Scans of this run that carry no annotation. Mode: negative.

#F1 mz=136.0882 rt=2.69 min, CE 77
61.988	8
66.010	5
73.048	5
79.957	2
80.965	2
89.079	23
90.083	100
108.045	2
109.942	49
136.088	36

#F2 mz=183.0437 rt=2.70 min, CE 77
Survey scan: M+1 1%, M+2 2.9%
61.988	2
75.056	2
79.957	52
80.965	6
106.981	11
112.986	1
117.066	2
119.082	3
124.007	3
183.044	100

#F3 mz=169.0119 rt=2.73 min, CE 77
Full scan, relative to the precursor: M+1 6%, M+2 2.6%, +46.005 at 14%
59.014	4
87.009	100

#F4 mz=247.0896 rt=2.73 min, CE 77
61.988	19
63.963	3
68.916	2
70.883	2
79.957	38
80.965	26
87.009	98
90.083	14
93.973	6
119.976	4
135.076	5
137.092	100
137.987	91
146.966	4
159.939	2
175.068	3
177.084	7
177.967	2
184.001	3

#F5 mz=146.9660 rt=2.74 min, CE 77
45.993	3
61.988	100
87.009	4

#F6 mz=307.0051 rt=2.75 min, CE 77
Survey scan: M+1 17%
61.988	4
87.009	100
127.001	8
137.987	3
197.007	17

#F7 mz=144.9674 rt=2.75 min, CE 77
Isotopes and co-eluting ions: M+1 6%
59.014	5
74.962	17
87.009	100
89.949	3
144.968	4

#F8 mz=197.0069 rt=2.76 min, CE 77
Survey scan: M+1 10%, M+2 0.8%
87.009	100
127.001	5

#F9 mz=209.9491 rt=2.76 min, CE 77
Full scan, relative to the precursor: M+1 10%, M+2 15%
61.988	100
209.949	25

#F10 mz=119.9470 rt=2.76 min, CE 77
45.993	4
61.988	100
79.957	22
119.947	6

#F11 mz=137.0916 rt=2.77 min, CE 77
73.048	4
79.957	30
80.965	23
90.083	76
93.973	5
119.081	2
119.976	3
120.984	2
125.963	2
137.092	100

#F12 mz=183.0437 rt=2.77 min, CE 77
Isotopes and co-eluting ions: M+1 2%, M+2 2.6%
61.988	4
68.996	3
75.056	2
79.957	57
80.965	6
106.981	12
112.986	4
117.066	2
119.082	4
124.008	3
183.044	100

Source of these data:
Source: Mus musculus
MS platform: Thermo orbitrap exploris 240
This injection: genotype: MBC knockout; treatment: 13C-labelled BCAA (Leu, Ile, Val) tracer; material: differentiated brown adipocytes; time: 24 h; chromatography: HILIC; ACQUITY UPLC BEH Amide (100 × 2.1mm, 1.7um); Cell
Data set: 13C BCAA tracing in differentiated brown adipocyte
